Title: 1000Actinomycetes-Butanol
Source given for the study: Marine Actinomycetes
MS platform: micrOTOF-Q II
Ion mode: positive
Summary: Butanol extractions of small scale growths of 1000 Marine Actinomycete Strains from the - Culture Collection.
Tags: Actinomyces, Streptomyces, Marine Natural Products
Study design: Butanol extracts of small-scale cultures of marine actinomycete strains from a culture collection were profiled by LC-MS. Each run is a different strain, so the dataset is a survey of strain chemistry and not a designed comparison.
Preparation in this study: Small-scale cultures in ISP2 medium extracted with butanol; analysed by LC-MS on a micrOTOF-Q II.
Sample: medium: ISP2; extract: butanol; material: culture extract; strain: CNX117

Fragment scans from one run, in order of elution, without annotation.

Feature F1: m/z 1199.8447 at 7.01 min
537.394(999) / 538.397(294) / 685.434(278) / 686.437(107) / 539.396(89) / 687.439(29)

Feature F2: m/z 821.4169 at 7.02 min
685.431(999) / 686.434(630) / 687.446(127)

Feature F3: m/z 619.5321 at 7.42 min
619.527(999) / 617.460(38)

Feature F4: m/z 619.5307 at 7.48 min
619.527(999) / 313.271(24)

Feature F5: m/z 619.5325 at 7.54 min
619.529(999)

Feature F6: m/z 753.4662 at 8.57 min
753.469(999) / 585.279(25) / 586.293(12)

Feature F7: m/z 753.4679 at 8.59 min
585.029(999) / 586.040(305) / 457.005(246) / 513.033(218) / 400.965(205)

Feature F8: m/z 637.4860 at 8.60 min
313.050(999) / 397.108(879) / 398.110(290) / 226.854(214) / 314.055(178) / 347.146(83) / 634.288(58) / 315.050(57) / 263.089(51)

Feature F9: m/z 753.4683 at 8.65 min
585.029(999) / 513.036(516) / 456.999(444) / 751.293(441) / 368.196(388) / 586.036(347)

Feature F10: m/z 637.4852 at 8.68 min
226.851(999) / 362.774(139) / 158.887(124) / 430.729(87) / 406.716(58) / 294.816(57) / 397.111(50)
